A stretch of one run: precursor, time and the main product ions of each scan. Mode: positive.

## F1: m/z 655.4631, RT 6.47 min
SMALL PEAKS [0-15%]: 227.1201	336.1752	351.2475	352.2514	353.1786	356.1967	357.1992	593.3621	637.4566
MID-SIZE PEAKS [15-50%]: 335.1700	337.1832	653.3874	655.4537
BIG PEAKS [50-100%]: 355.1934

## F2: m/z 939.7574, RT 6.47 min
SMALL PEAKS [0-15%]: 321.2146	322.2107	340.2279	345.2359	358.2374	641.4720	643.4897	645.5173	937.5239
MID-SIZE PEAKS [15-50%]: 339.2201	375.2439	640.4899
BIG PEAKS [50-100%]: 357.2323	639.4877

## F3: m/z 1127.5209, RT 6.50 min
SMALL PEAKS [0-15%]: 155.0756	827.4285	887.4399	896.0498	1005.5034	1007.4777	1008.5047	1065.5293	1066.5085	1067.5188	1101.9854	1125.3469
MID-SIZE PEAKS [15-50%]: 1125.5448
BIG PEAKS [50-100%]: 1127.5219

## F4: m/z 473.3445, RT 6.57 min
SMALL PEAKS [0-15%]: 99.0810	117.0888	123.1139	159.1143	175.1351	195.0911	251.0442	251.1902	307.1038	315.1760	363.1299	363.1743	471.3348
BIG PEAKS [50-100%]: 473.3460

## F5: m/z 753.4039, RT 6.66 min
SMALL PEAKS [0-15%]: 175.1523	453.3033	512.3436	694.3767
MID-SIZE PEAKS [15-50%]: 89.0614	573.3480	633.3665	691.4005	750.4171	751.4178	751.4737	751.5119
BIG PEAKS [50-100%]: 693.3840	753.4000

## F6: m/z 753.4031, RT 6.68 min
SMALL PEAKS [0-15%]: 89.0565	133.0839	453.3075	513.3192	573.3481	634.3577	694.3782	695.3781	750.1064	750.4014	751.5318
MID-SIZE PEAKS [15-50%]: 693.3923	751.4224
BIG PEAKS [50-100%]: 753.4039

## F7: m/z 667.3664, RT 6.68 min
SMALL PEAKS [0-15%]: 169.0375	175.1453	253.2192	367.2584	425.2992	486.3390	487.2985	547.3249	605.3525	608.3666	664.4474
MID-SIZE PEAKS [15-50%]: 607.3489	665.3937
BIG PEAKS [50-100%]: 667.3688

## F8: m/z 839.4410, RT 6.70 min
SMALL PEAKS [0-15%]: 133.0875	479.3133	539.3444	599.3525	600.3746	660.3791	719.3995	779.4269	780.4320	835.4524	836.4648
MID-SIZE PEAKS [15-50%]: 659.3823	837.4623
BIG PEAKS [50-100%]: 839.4445

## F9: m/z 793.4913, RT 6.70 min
SMALL PEAKS [0-15%]: 87.0455	199.1275	203.1327	225.0538	357.2077	370.2860	487.1930	747.4945	748.5135	789.4637	790.5394	791.4517
MID-SIZE PEAKS [15-50%]: 789.5371
BIG PEAKS [50-100%]: 793.4974

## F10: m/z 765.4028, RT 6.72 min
SMALL PEAKS [0-15%]: 87.0433	121.1008	173.1385	239.1867	465.2881	466.3059	467.3543	539.7556	585.3336	753.9688	761.4552	763.4657
MID-SIZE PEAKS [15-50%]: 705.3752
BIG PEAKS [50-100%]: 765.4112

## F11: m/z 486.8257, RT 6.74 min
SMALL PEAKS [0-15%]: 175.1326	235.2009	436.2337
MID-SIZE PEAKS [15-50%]: 81.0749	86.1062	115.0729	156.0998	208.0937	233.2265	234.2263	256.1911	484.3186	485.3160
BIG PEAKS [50-100%]: 255.2302

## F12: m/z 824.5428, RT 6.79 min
SMALL PEAKS [0-15%]: 119.0842	157.0822	201.1616	236.9588	256.2325	417.7673	513.6535	529.3353	641.4632	705.3853	759.9242	763.3589	821.4240
BIG PEAKS [50-100%]: 824.5435

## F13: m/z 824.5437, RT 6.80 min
SMALL PEAKS [0-15%]: 121.0597	198.1378	243.2169	256.2351	257.2354	337.2967	407.2041	763.4367	764.4009	793.9095	821.4913	822.5200	822.5875
BIG PEAKS [50-100%]: 824.5424

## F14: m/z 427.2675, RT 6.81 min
SMALL PEAKS [0-15%]: 87.0790	118.0765	145.1020	174.1171	205.1587	213.1125	229.8393	311.2922	339.2752	353.1758	366.4122	385.9097	392.2692
BIG PEAKS [50-100%]: 427.2644

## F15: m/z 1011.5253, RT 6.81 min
SMALL PEAKS [0-15%]: 173.1404	283.2108	531.3425	591.3717	831.4629	889.4962	952.4865
MID-SIZE PEAKS [15-50%]: 711.4125	771.4398	829.4796	951.4906	1007.5594	1009.5421
BIG PEAKS [50-100%]: 1011.5237

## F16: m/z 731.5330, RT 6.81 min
SMALL PEAKS [0-15%]: 103.0368	133.0881	145.1053	147.1177	177.1152	227.1788	257.2413	479.2581	713.5030	728.4326	731.5377
MID-SIZE PEAKS [15-50%]: 89.0594	256.2359
BIG PEAKS [50-100%]: 255.2308

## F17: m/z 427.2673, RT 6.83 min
SMALL PEAKS [0-15%]: 113.0607	115.0736	118.9410	120.0794	147.1155	163.0828	175.0439	209.0188	233.1566	338.1752	367.0211	393.2103	411.1676
BIG PEAKS [50-100%]: 427.2663

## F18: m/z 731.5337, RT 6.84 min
SMALL PEAKS [0-15%]: 89.0601	133.0846	137.1317	227.1762	241.1942	255.7826	256.2316	311.2721	508.2942	671.3903	728.4200	728.4595
MID-SIZE PEAKS [15-50%]: 731.5403
BIG PEAKS [50-100%]: 255.2338

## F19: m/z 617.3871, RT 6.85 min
MID-SIZE PEAKS [15-50%]: 229.9222	243.9403	245.9372	246.9206	247.9334	287.9468	331.9535	351.9652	393.9673	475.9936	477.9850	558.0184
BIG PEAKS [50-100%]: 540.0046	617.3918

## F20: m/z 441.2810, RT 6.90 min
SMALL PEAKS [0-15%]: 80.9454	81.0676	135.1204	137.1338	147.1161	205.1384	259.1220	322.1737	380.8443	399.2527	419.1390	425.3388	438.2092
BIG PEAKS [50-100%]: 441.2837

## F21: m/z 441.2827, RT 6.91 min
SMALL PEAKS [0-15%]: 89.0610	115.8813	169.1001	207.1639	260.2510	272.2678	319.2563	379.1947	397.3431	421.3576	438.1783	439.2676	439.3172
BIG PEAKS [50-100%]: 441.2845

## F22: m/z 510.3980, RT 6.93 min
SMALL PEAKS [0-15%]: 89.0591	142.0252	142.9377	162.1059	255.1985	328.2214	355.1883	371.2200	389.2335	507.2887	510.4038
MID-SIZE PEAKS [15-50%]: 256.2365	493.3767
BIG PEAKS [50-100%]: 255.2309

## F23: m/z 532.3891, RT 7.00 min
SMALL PEAKS [0-15%]: 115.0777	169.0989	333.2806	407.2925	475.2923	513.3846	523.9003
MID-SIZE PEAKS [15-50%]: 233.1776	316.2166	529.3409	530.3431	532.3898
BIG PEAKS [50-100%]: 117.0879	175.1332

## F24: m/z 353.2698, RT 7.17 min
SMALL PEAKS [0-15%]: 75.0267	127.0935	131.0898	133.1034	141.1272	146.0472	165.0725	187.1503	250.1420	313.2896	351.2223
MID-SIZE PEAKS [15-50%]: 117.0714	353.2749
BIG PEAKS [50-100%]: 331.3023

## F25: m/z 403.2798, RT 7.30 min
SMALL PEAKS [0-15%]: 150.0925	188.9305	217.0867	255.2220	323.9829	363.1864	394.0010
MID-SIZE PEAKS [15-50%]: 283.2600
BIG PEAKS [50-100%]: 403.2809

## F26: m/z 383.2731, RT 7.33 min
SMALL PEAKS [0-15%]: 108.0920	121.1062	147.1106	159.1167	161.1415	207.1762	219.2107	248.2693	265.2542	303.2671	304.2672	322.2877	381.3418
BIG PEAKS [50-100%]: 383.2748

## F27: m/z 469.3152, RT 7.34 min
SMALL PEAKS [0-15%]: 85.1004	95.0851	133.0869	175.1481	177.1657	211.0649	332.3102	375.0938	466.5398	467.2267
MID-SIZE PEAKS [15-50%]: 110.1056	151.0996	283.2682
BIG PEAKS [50-100%]: 469.3142

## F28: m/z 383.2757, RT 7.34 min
SMALL PEAKS [0-15%]: 97.1023	133.0782	133.1102	143.9086	145.1006	170.1913	199.1397	203.1278	218.1207	303.2054	303.2755	305.2999	381.3319
BIG PEAKS [50-100%]: 383.2772

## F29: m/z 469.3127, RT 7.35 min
SMALL PEAKS [0-15%]: 136.9317	151.0367	232.1287	267.1434	284.2611	407.1978	448.2534	450.3565	466.2836	467.2710
MID-SIZE PEAKS [15-50%]: 166.0901	283.2625	466.3732
BIG PEAKS [50-100%]: 469.3175

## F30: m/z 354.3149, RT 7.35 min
SMALL PEAKS [0-15%]: 147.0845	310.0403	349.2985
MID-SIZE PEAKS [15-50%]: 75.0243	95.0154	99.0615	131.0945	157.1125	235.2377	313.2847	314.8184	332.3067
BIG PEAKS [50-100%]: 331.3044	354.3198

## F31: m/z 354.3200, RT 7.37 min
SMALL PEAKS [0-15%]: 75.0261	76.9985	93.0412	99.0636	129.0588	132.0920	189.1288	194.1955	311.2803	350.3195
MID-SIZE PEAKS [15-50%]: 85.1026	313.2881	332.3008
BIG PEAKS [50-100%]: 331.3013

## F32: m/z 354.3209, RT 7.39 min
SMALL PEAKS [0-15%]: 75.0262	77.0064	89.0414	107.0523	113.0756	131.0900	151.1513	165.1573	277.2508
MID-SIZE PEAKS [15-50%]: 95.0143	313.2944	332.3045
BIG PEAKS [50-100%]: 331.3015	354.3156

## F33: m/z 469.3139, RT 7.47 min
SMALL PEAKS [0-15%]: 131.0679	143.0916	169.1024	208.9560	231.0811	267.1500	350.1907	353.1557	378.4439	399.2711	422.3429	467.2827	467.7766
BIG PEAKS [50-100%]: 469.3116

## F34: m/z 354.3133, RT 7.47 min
SMALL PEAKS [0-15%]: 77.0042	85.0485	117.0689	129.0733	145.0956	167.1811	313.2539	313.2949	314.2981	332.2979	350.3197
MID-SIZE PEAKS [15-50%]: 131.0885	354.3152
BIG PEAKS [50-100%]: 331.3051

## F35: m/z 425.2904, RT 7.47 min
BIG PEAKS [50-100%]: 123.0802	135.1216	190.0553	224.1243	259.2017	287.2342	315.3057	347.3171	367.1990	377.1231	409.3447	410.1722	418.2996	423.7462

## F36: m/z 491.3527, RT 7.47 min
SMALL PEAKS [0-15%]: 117.0921	177.1185	193.0794	219.7975	253.2010	259.2041	284.2724	310.2818	367.0649	391.1130	409.1042	476.2507	489.2135
BIG PEAKS [50-100%]: 283.2661

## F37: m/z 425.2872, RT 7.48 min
SMALL PEAKS [0-15%]: 95.0866	98.0735	149.1327	202.1014	215.0227	261.1825	284.1168	287.2786	349.0423	381.2950	405.3412	409.3586	423.2283
BIG PEAKS [50-100%]: 425.2854

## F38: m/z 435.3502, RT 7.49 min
SMALL PEAKS [0-15%]: 109.1034	116.9942	137.1378	146.0509	177.1077	179.9991	207.0445	331.3030	377.2517	377.2904	377.3440	433.1835
MID-SIZE PEAKS [15-50%]: 410.2758
BIG PEAKS [50-100%]: 98.9842

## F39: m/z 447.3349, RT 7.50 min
SMALL PEAKS [0-15%]: 137.0594	139.0552	141.1666	167.0681	183.1754	314.2072	367.8545	404.3250	427.3551	429.3367
MID-SIZE PEAKS [15-50%]: 281.1603	284.2649	445.2420
BIG PEAKS [50-100%]: 283.2643

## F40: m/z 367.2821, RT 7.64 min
SMALL PEAKS [0-15%]: 84.9341	139.1460	149.1311	219.2070	247.2106	264.8588	314.1871	315.3056	324.3321	326.0141	340.9257	365.1296
MID-SIZE PEAKS [15-50%]: 365.2848
BIG PEAKS [50-100%]: 367.2842

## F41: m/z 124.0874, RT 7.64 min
SMALL PEAKS [0-15%]: 123.0894
BIG PEAKS [50-100%]: 124.0861

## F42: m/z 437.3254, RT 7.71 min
SMALL PEAKS [0-15%]: 97.0979	111.1190	177.1053	177.1620	196.9980	240.1131	283.1758	321.1378	392.7585	419.0852	435.3064	435.3569
MID-SIZE PEAKS [15-50%]: 98.9846
BIG PEAKS [50-100%]: 437.3213

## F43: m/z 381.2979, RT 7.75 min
SMALL PEAKS [0-15%]: 85.0634	95.0826	106.9720	135.1141	176.0428	189.0037	222.9300	291.0297	315.8418	338.3400	358.8299	363.2565	379.1855
BIG PEAKS [50-100%]: 381.2951

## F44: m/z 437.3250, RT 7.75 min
SMALL PEAKS [0-15%]: 79.0535	107.0840	116.9948	157.0649	194.9048	215.0029	295.1502	316.1401	321.1413	341.3507	377.2734	435.3088
BIG PEAKS [50-100%]: 98.9839	437.3274

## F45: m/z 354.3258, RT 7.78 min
SMALL PEAKS [0-15%]: 85.0471	86.0451	145.1052	147.0939	155.0844	274.2577	295.2786	313.1459	313.2955	349.3084
MID-SIZE PEAKS [15-50%]: 117.0718	310.3138	332.3055
BIG PEAKS [50-100%]: 331.3047

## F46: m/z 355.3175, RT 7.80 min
SMALL PEAKS [0-15%]: 85.1023	97.0474	123.1210
MID-SIZE PEAKS [15-50%]: 75.0265	77.0061	89.0416	99.0613	117.0721	121.0934	125.1304	313.2922	349.3111	355.3167
BIG PEAKS [50-100%]: 331.3036

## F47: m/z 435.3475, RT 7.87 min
SMALL PEAKS [0-15%]: 87.0440	111.1176	169.1888	183.0060	213.0092	232.9900	235.9511	250.0872	354.9751	410.2912	417.2119	418.2964
MID-SIZE PEAKS [15-50%]: 228.9997
BIG PEAKS [50-100%]: 98.9832

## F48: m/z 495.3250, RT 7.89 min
SMALL PEAKS [0-15%]: 98.9849	157.1240	178.1156	219.1308	313.3008	411.4881	462.8608	476.3427	493.3569
MID-SIZE PEAKS [15-50%]: 89.0603	133.0883	312.2963
BIG PEAKS [50-100%]: 311.2946	495.3228

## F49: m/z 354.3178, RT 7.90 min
SMALL PEAKS [0-15%]: 77.0040	85.1027	101.0425	127.0980	131.0908	223.2625	315.2941	349.3070	350.3157
MID-SIZE PEAKS [15-50%]: 147.0833	313.2881	332.3074
BIG PEAKS [50-100%]: 331.3038	354.3162

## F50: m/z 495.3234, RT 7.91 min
SMALL PEAKS [0-15%]: 145.1271
MID-SIZE PEAKS [15-50%]: 87.0423	133.0851	160.1218	210.1209	267.2881	311.2940	312.2912	327.1905	435.3671	493.3730	493.5420
BIG PEAKS [50-100%]: 89.0581	495.3243

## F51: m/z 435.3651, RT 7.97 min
SMALL PEAKS [0-15%]: 88.0848	101.0584	116.9921	197.0063	218.9574	228.9992	229.9986	281.1017	375.3412	390.8606	433.2585	433.3035	433.3871
BIG PEAKS [50-100%]: 98.9830

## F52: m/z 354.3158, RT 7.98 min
SMALL PEAKS [0-15%]: 75.0261	77.0049	95.0155	117.0711	131.0905	149.1014	311.2789	314.3037	315.2971
MID-SIZE PEAKS [15-50%]: 313.2903	332.3064	349.3191
BIG PEAKS [50-100%]: 331.3029	354.3175

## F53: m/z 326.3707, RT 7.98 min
MID-SIZE PEAKS [15-50%]: 133.0437	188.2271	277.6951	297.7027	310.2805	324.1698	324.3267
BIG PEAKS [50-100%]: 186.2238

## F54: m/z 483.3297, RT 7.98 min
SMALL PEAKS [0-15%]: 101.0963	153.0034	175.1412	243.2092	313.1969	313.2726	371.7604	378.7960	380.3096	381.8066	438.7573	481.2641
MID-SIZE PEAKS [15-50%]: 481.3472
BIG PEAKS [50-100%]: 483.3326

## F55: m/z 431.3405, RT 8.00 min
SMALL PEAKS [0-15%]: 84.8874	107.0842	120.0825	131.0775	149.8482	171.0514	194.9979	195.0679	297.1004	369.2308	429.2607
MID-SIZE PEAKS [15-50%]: 213.0055	312.2960
BIG PEAKS [50-100%]: 311.2929

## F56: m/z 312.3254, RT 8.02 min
SMALL PEAKS [0-15%]: 97.1037	109.0681	113.0586	113.0789	119.0856	131.9347	149.1284	215.1461	272.1583	272.8888	275.2581	310.2217	310.3219
BIG PEAKS [50-100%]: 312.3281

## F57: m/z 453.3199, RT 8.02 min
SMALL PEAKS [0-15%]: 98.9824	147.0679	151.1475	154.0769	185.0626	211.1321	253.1544	267.1568	319.0157	333.1296	350.2184	417.7557	451.2273
BIG PEAKS [50-100%]: 453.3159

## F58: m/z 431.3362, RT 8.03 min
SMALL PEAKS [0-15%]: 120.0798	123.0880	133.0838	164.9928	179.0030	196.9995	210.9901	232.9953	311.2533	312.2930	429.2748
MID-SIZE PEAKS [15-50%]: 98.9826	196.9750
BIG PEAKS [50-100%]: 311.2943

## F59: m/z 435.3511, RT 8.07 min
SMALL PEAKS [0-15%]: 116.9937	180.9800	191.0000	194.9944	198.0178	213.0082	216.9983	223.1646	283.2753	311.2880	314.7217
MID-SIZE PEAKS [15-50%]: 197.0120	433.3053
BIG PEAKS [50-100%]: 98.9846

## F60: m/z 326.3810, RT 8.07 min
SMALL PEAKS [0-15%]: 145.0409	153.0510	186.2221	219.0973	263.8819	282.3217	294.0752	309.2571	324.0650	324.3037
BIG PEAKS [50-100%]: 326.3777

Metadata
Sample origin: Homo sapiens
Mass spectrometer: maXis
Study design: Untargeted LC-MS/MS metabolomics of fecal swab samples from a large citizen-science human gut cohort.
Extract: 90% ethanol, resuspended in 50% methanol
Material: feces
Clinical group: unhealthy (not otherwise specified)
Title: AmericanGut3K dataset
Keywords: Fecal
Repository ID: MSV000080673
